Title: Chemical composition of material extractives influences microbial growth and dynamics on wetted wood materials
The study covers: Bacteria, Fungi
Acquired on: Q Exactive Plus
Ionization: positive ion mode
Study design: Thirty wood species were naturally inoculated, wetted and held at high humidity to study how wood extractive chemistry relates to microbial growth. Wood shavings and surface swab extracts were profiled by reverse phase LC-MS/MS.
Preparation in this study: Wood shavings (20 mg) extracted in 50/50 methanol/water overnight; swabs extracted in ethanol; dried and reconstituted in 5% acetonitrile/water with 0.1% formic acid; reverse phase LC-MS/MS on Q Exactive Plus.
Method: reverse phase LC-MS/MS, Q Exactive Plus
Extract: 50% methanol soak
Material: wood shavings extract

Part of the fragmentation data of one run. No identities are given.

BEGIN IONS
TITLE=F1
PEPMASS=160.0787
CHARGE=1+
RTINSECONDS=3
141.9583 117
136.0420 38
133.0644 44
127.9789 65
124.0233 35
120.0985 42
118.8354 99
118.0315 262
115.1530 492
113.9634 999
106.1245 41
104.0382 55
103.0144 46
102.0051 45
98.9162 102
98.1213 43
97.9685 206
97.0344 107
92.9149 61
92.0524 124
75.0259 171
74.0418 40
72.9370 135
56.9422 59
END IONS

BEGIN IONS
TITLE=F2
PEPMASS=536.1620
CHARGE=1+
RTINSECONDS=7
344.9764 116
341.0182 78
299.0605 423
281.0504 999
221.0839 239
218.8835 60
204.2069 66
167.0548 63
149.0444 546
114.9283 53
73.0464 274
64.9440 47
55.9766 47
END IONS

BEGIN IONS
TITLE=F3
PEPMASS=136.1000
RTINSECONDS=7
118.9426 38
118.0317 53
90.9476 54
89.0596 232
75.0260 32
74.9526 34
74.0680 121
73.0647 999
72.9370 71
59.0493 31
56.9424 36
END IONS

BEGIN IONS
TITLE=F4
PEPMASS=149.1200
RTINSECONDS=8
145.0170 32
132.0034 219
130.9662 66
122.0192 67
121.0282 152
113.9640 63
105.0396 41
105.0323 47
104.0086 84
96.0330 98
89.9398 31
87.0278 50
82.0174 32
74.0680 39
73.0647 999
59.0494 528
END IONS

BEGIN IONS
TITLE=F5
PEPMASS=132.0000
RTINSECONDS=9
127.9790 45
117.9593 124
115.9639 251
113.9635 741
90.9475 91
89.0018 59
88.0041 134
87.0439 49
79.9966 43
78.9988 100
75.0260 110
73.0647 81
72.9370 999
END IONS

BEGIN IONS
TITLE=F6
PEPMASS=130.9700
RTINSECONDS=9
127.9791 104
115.9639 219
113.9635 999
90.9476 34
88.0041 136
87.0039 88
84.0807 355
78.9989 84
77.9987 82
75.0260 106
73.0647 46
72.9370 365
END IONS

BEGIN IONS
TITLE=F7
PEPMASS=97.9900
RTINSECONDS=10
90.9477 270
87.0039 359
77.9987 286
72.9370 999
56.9649 112
END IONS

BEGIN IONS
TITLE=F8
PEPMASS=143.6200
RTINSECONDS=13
102.0127 52
98.0597 35
97.1010 46
84.9596 999
82.0033 32
70.0124 115
61.0073 95
55.0543 38
END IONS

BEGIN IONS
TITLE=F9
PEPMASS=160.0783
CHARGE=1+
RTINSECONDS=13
141.9584 121
127.9791 73
118.0317 94
113.9636 999
97.9686 240
92.0525 42
75.0260 55
72.9370 130
56.9424 75
END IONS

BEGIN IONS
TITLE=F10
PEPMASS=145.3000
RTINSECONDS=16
136.0349 46
131.9612 46
128.0700 79
126.9718 78
122.0192 426
121.9661 247
113.9635 47
108.9614 77
104.0085 485
103.9555 745
100.1121 43
100.0756 999
86.0598 44
85.9452 54
84.9595 50
82.0651 143
81.0698 50
62.9292 118
END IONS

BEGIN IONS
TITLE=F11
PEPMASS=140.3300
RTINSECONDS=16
126.9721 688
123.1165 141
123.0800 114
117.9798 33
116.9720 396
113.9635 244
113.0956 34
112.9667 33
111.9681 362
108.9613 452
99.9692 60
99.0803 41
99.0439 39
98.9838 60
98.9611 999
98.0714 34
97.0645 51
96.9719 65
95.9735 34
95.0854 702
95.0486 38
93.0695 36
85.9452 145
85.0282 36
82.0135 139
81.0698 318
81.0333 115
80.9452 39
71.0491 48
70.9416 59
67.9348 296
67.0541 195
57.9349 143
56.9649 66
55.0545 40
54.9470 53
END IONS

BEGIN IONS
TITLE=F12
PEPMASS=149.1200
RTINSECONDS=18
145.0169 30
132.0035 210
131.9297 83
130.9663 165
122.0192 78
121.0283 170
113.9636 199
112.9555 44
105.0394 51
105.0331 39
104.0087 108
96.0330 80
90.9030 37
89.9399 112
87.0441 30
87.0277 35
74.0678 35
73.0647 999
72.9371 72
59.0493 550
END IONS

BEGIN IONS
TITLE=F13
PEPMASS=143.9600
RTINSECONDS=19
126.9719 35
122.0190 181
121.9661 143
106.0420 36
104.9925 64
104.0081 193
103.9553 462
102.9331 64
102.0127 40
101.9297 42
97.1010 57
85.9454 30
84.9595 999
79.8760 34
70.0124 54
62.9290 42
61.0072 40
END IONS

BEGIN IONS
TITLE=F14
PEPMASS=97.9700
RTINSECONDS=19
90.9857 113
90.9477 155
90.1104 105
87.0040 196
77.9987 221
72.9370 999
END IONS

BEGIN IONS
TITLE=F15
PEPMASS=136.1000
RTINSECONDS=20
118.9423 93
118.0317 57
116.9631 40
90.9475 132
90.1113 79
89.8811 123
89.0595 221
74.9526 99
74.9170 137
74.0679 119
73.0646 999
72.9370 172
68.9973 55
67.8988 40
56.9423 102
END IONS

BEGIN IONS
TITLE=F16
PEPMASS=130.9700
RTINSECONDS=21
127.9790 88
115.9638 116
113.9634 999
90.9475 49
88.0041 60
87.0039 54
84.0806 281
78.9988 52
77.9986 70
75.0259 55
72.9370 536
END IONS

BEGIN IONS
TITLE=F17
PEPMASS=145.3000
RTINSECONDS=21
136.0349 72
131.9614 67
128.0704 89
126.9715 124
122.0190 477
121.9660 357
113.9633 74
108.9613 94
104.0085 463
103.9555 999
100.0755 968
86.0597 31
85.9451 84
82.0650 153
81.0696 73
75.0258 32
67.9347 30
62.9292 163
END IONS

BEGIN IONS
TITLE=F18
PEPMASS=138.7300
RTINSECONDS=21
127.9789 95
121.1009 292
121.0283 232
120.0443 42
116.9719 50
113.9635 999
111.9681 145
111.0438 430
98.9612 266
97.9685 197
97.0647 162
95.0852 124
95.0490 317
93.0697 334
93.0333 87
90.9475 89
84.9596 278
83.0852 49
83.0489 363
81.0695 150
79.0540 125
73.9373 31
72.9370 216
70.9802 45
69.0700 157
69.0333 152
67.0540 37
65.0384 113
56.9650 804
56.9423 250
55.0543 47
END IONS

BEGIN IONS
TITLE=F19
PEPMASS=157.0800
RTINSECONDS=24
157.0835 549
139.9633 120
139.1115 43
139.0758 41
129.9794 32
125.9840 66
116.9627 46
115.9640 636
114.9662 133
113.9637 298
111.9682 999
111.0803 30
106.9918 81
97.9537 31
97.1009 30
97.0648 54
95.9734 243
95.0852 36
93.0696 51
81.0696 49
78.9969 70
75.0258 47
74.9378 116
73.9376 57
72.9371 193
70.9418 126
69.0699 79
56.9651 96
54.9471 63
END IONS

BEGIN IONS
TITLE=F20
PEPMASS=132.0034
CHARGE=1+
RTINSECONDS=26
127.9791 50
117.9593 59
115.9639 127
113.9636 718
90.9476 73
89.0019 34
88.0041 65
86.9527 30
78.9988 49
75.0260 35
72.9370 999
END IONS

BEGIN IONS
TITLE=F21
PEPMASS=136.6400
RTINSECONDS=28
118.9425 503
118.0318 176
116.9631 214
113.9637 98
109.0645 84
104.9630 36
100.9319 262
95.0853 98
92.0524 43
91.0542 49
90.9475 515
90.0628 45
88.9685 38
86.9527 35
81.0697 140
75.0260 110
74.9527 976
74.0680 440
73.0647 303
72.9371 999
56.9424 930
55.9346 54
END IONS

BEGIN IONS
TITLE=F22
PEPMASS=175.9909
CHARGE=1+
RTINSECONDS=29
158.9610 63
158.0024 52
150.8069 280
149.0231 999
143.8686 39
143.8592 56
139.9628 36
138.9672 59
135.9452 173
135.8406 43
133.9268 66
132.9944 37
131.8399 110
130.9781 56
130.9666 161
129.8949 36
128.9505 614
126.1558 134
120.0805 128
117.9347 236
115.1547 36
114.9714 160
113.9634 224
111.9682 46
107.9503 67
106.9917 145
97.8952 178
97.8894 38
96.9608 582
96.0391 184
95.1340 113
89.9396 107
78.9968 74
72.9370 54
70.9575 48
55.9344 75
END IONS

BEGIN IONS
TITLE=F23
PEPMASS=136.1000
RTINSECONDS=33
118.9426 159
118.0319 64
116.9633 32
100.9320 70
90.9476 203
89.0596 233
81.0698 32
74.9528 250
74.0680 128
73.0647 999
72.9371 270
56.9425 232
END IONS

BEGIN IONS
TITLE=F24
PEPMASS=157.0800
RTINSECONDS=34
157.0834 484
139.9631 114
139.1115 50
139.0751 33
125.9839 63
121.1009 31
116.9625 42
115.9640 677
114.9662 122
113.9636 270
111.9682 999
106.9919 114
97.0646 39
95.9734 269
95.0854 37
93.0697 44
81.0696 34
78.9969 101
74.9376 175
73.9375 48
72.9370 166
70.9418 135
69.0697 76
56.9650 88
54.9472 59
END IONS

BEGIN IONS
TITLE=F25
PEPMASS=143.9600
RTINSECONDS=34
126.9724 35
122.0195 59
121.9663 69
112.0158 33
108.9615 39
104.0086 74
103.9555 369
85.9452 35
84.9596 999
81.9985 30
62.9290 35
END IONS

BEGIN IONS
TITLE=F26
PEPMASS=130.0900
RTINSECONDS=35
130.0862 476
127.9795 51
113.9636 999
112.9665 49
111.9683 116
89.0596 31
87.0040 90
85.0840 47
84.0807 856
77.9987 101
75.0260 102
73.0648 53
72.9370 88
71.9402 40
70.9418 107
END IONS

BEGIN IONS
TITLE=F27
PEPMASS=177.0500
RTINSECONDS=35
158.9612 87
150.8150 53
150.0264 40
149.0231 999
143.8609 83
141.9585 387
138.9601 38
135.9454 128
135.8306 35
131.8413 73
130.9788 68
130.9664 93
128.9506 421
126.1539 89
118.0318 76
117.9344 158
115.1509 139
114.9715 145
113.9635 586
107.9499 72
98.9152 32
97.9687 197
97.8985 33
97.8921 100
96.9608 402
96.0422 108
96.0359 34
95.1333 75
89.9397 77
75.0259 66
72.9369 89
70.9577 39
55.9345 36
END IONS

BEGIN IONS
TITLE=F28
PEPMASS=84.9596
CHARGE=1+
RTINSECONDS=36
67.0541 381
67.0165 999
57.0335 196
56.0497 378
END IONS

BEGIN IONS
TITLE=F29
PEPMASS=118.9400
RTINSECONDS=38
118.9425 196
115.9638 248
113.9636 275
102.0125 46
100.9569 44
100.9321 45
92.0576 45
92.0525 50
91.0541 999
90.9475 284
88.0041 191
83.9293 34
78.9990 37
77.0226 46
76.9327 39
76.0255 45
75.0260 193
74.9528 246
72.9370 737
60.9865 34
58.0650 39
56.9649 105
56.9424 608
55.9346 51
END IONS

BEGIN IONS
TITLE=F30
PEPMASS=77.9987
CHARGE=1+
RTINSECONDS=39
63.9978 999
62.0186 47
61.0108 376
56.9650 31
END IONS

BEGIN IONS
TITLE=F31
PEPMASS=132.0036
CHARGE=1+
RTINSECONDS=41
127.9791 42
117.9593 63
115.9639 124
113.9636 721
90.9476 83
89.0018 33
88.0041 64
78.9988 46
75.0260 36
72.9370 999
END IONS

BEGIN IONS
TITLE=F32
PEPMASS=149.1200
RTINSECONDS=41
132.0035 229
131.9296 81
130.9663 278
122.0190 69
121.0283 181
113.9635 171
113.9400 38
112.9558 59
107.9501 34
105.0330 65
104.0086 83
96.0328 39
90.9033 44
89.9398 178
87.0438 33
84.9594 33
74.0681 39
73.0647 999
72.9370 75
59.0493 575
END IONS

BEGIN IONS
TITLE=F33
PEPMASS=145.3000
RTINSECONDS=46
128.0706 76
126.9720 127
122.0191 228
121.9660 180
113.9633 44
108.9614 70
104.0086 246
103.9555 625
100.0756 999
85.9454 100
82.0651 142
81.0696 33
75.0258 36
67.9347 59
62.9292 89
END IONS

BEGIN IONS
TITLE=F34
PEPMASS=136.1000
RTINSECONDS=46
118.9425 154
118.0319 60
100.9320 82
90.9476 186
89.0596 214
81.0697 31
74.9527 280
74.0681 106
73.0647 999
72.9371 303
56.9425 247
55.9345 31
END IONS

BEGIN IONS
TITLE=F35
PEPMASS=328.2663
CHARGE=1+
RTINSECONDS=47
286.2198 45
264.8729 380
246.8621 999
245.8662 53
236.8777 312
218.8672 495
208.8830 285
190.8724 296
172.8613 64
117.0730 47
98.9841 310
75.0260 428
END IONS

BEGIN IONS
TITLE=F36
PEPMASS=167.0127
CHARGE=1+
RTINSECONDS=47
149.0452 37
142.9669 56
126.9718 110
125.9861 52
125.9641 52
124.9563 45
111.0205 48
108.9614 77
105.9628 74
85.9453 48
84.9596 999
73.0647 157
59.0493 45
END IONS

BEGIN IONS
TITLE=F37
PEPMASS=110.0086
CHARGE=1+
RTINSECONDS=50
98.9612 38
97.9687 46
94.0120 33
90.9476 91
88.0041 177
87.0040 251
86.0256 65
82.9964 61
81.0334 75
79.0178 367
78.9989 116
77.9987 308
77.0203 74
72.9370 367
70.9804 69
70.0126 999
68.9935 107
67.0542 32
61.0075 899
56.9650 781
END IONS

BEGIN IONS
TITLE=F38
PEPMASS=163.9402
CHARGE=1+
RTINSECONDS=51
145.0343 39
118.9428 41
101.0039 135
100.0241 256
99.0652 40
99.0587 137
86.9555 47
85.9631 36
84.9596 338
82.0137 999
79.8966 35
79.8928 201
75.8913 45
END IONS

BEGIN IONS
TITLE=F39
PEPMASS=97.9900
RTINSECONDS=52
87.0040 31
77.9985 42
72.9369 175
70.9803 33
56.9650 999
54.9371 30
54.9344 30
END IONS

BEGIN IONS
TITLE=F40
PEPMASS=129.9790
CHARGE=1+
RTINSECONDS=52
113.9636 238
112.9664 33
112.0061 287
111.9681 50
111.0095 93
102.0217 54
88.9898 78
88.9525 223
88.1119 39
84.9596 353
84.0807 999
84.0113 359
83.0143 152
78.9969 38
77.0201 40
75.0259 65
71.9518 175
71.9399 47
70.9797 277
70.9416 35
69.9829 129
56.9650 97
END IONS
